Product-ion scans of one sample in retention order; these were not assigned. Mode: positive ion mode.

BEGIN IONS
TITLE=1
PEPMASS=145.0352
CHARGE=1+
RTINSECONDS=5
122.0193 79
121.9662 7
120.9809 19
102.9703 29
99.0441 4
97.0077 8
85.9633 2
84.9598 100
56.9653 5
END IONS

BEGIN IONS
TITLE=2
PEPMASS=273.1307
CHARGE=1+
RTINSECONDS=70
273.1305 100
250.9390 7
232.9281 16
201.0953 3
84.9599 5
70.0654 23
END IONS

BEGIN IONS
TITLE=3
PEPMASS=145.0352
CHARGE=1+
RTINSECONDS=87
134.0123 2
122.0192 91
121.9661 3
120.9809 17
102.9703 29
99.0441 4
97.0076 7
85.9632 2
84.9598 100
56.9652 5
END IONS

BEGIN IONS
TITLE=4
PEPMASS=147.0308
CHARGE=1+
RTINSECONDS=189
147.0312 5
142.0256 17
124.0465 5
124.0149 100
123.9646 39
122.0194 18
109.1014 5
97.0077 16
88.9527 12
86.9641 3
84.9597 20
83.0493 4
56.9652 10
55.0546 2
END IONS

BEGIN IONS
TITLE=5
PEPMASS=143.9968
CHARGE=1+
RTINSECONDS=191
138.9918 3
134.0123 3
122.0192 41
121.9662 5
120.9809 17
120.0237 9
102.9703 27
97.0282 3
97.0078 5
88.0232 50
84.9598 100
79.0181 69
70.0129 6
56.9653 13
END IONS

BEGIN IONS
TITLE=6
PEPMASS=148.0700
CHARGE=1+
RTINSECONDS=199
142.0256 16
138.0340 15
130.9668 8
125.9609 17
124.0149 59
123.9644 8
121.0285 6
120.0236 5
107.9504 8
106.9629 6
105.0335 100
97.0075 25
88.9525 29
56.9652 32
END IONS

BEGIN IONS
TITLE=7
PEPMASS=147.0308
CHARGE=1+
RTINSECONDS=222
147.0315 3
143.9966 3
142.0256 21
124.0149 100
123.9643 45
123.0228 5
122.0192 18
120.9811 3
102.9702 4
97.0076 13
92.0180 3
88.9523 5
84.9597 16
56.9652 4
END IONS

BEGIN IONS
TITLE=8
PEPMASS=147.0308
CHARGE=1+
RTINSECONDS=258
142.0253 16
124.0151 100
123.9644 55
123.0225 9
122.0194 13
119.0864 3
104.9074 2
102.9708 4
97.0076 6
92.0184 3
88.9525 3
88.0116 2
84.9598 10
64.9276 10
END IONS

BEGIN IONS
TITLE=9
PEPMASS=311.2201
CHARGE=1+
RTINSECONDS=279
311.2191 100
293.2106 65
288.9274 9
275.2002 22
271.0985 9
163.1120 16
139.1122 21
109.1013 21
99.0807 17
97.1013 9
95.0855 26
93.0697 9
71.0858 17
67.0545 9
END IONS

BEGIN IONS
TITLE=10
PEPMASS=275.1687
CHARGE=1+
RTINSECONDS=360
275.1694 100
228.9613 9
210.9510 13
161.0643 8
108.0976 8
65.0261 6
59.0496 8
57.0703 7
END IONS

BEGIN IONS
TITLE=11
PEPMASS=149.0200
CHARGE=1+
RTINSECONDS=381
149.0235 60
146.9741 9
144.9825 33
140.9511 39
137.9964 8
128.9503 8
126.9722 56
122.0192 35
105.0334 100
95.0309 19
86.0069 12
67.9352 61
END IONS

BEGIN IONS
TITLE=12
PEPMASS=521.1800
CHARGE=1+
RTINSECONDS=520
457.1327 10
440.1258 10
439.1230 100
373.1286 8
368.0324 7
362.0054 7
288.9453 11
208.8837 9
175.0179 7
136.9325 6
72.9376 6
64.0159 8
50.0731 5
END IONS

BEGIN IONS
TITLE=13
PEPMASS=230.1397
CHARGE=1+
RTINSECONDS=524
230.1415 100
218.7739 5
184.8889 26
175.0884 6
167.1059 5
165.9623 48
148.0870 22
146.8372 5
136.9587 6
121.9725 51
120.9647 12
119.9573 8
118.9497 8
89.1007 5
END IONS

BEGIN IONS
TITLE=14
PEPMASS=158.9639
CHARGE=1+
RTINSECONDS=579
90.9766 100
END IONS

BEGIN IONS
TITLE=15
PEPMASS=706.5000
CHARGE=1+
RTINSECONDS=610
663.4481 13
608.4026 8
607.3895 42
552.3298 7
551.3286 49
496.2672 10
495.2658 100
445.0177 8
440.2065 10
439.2016 63
383.1402 35
327.0805 8
74.9181 7
57.0702 7
END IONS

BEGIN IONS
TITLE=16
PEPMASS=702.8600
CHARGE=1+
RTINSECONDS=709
600.6495 9
528.0555 6
380.2479 6
362.9263 14
255.7756 6
226.9518 100
158.9640 52
90.9766 53
83.8654 7
END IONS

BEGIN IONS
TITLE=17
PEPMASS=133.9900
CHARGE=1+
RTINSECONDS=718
121.9661 8
121.9566 7
119.9573 23
117.9594 11
108.0112 5
102.0099 6
101.0110 13
100.0058 27
99.0060 87
98.0073 26
91.0005 30
90.0007 100
89.0020 31
84.9598 9
END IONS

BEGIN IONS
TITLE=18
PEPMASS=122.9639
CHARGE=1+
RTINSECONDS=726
88.0231 40
79.0180 100
70.0128 15
56.9652 32
END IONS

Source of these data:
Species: Homo sapiens
Mass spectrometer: Q Exactive
Preparation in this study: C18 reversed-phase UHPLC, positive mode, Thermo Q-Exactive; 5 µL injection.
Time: 19:00
Method: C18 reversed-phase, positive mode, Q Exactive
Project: SEED - - part 1 Jan 2018
Repository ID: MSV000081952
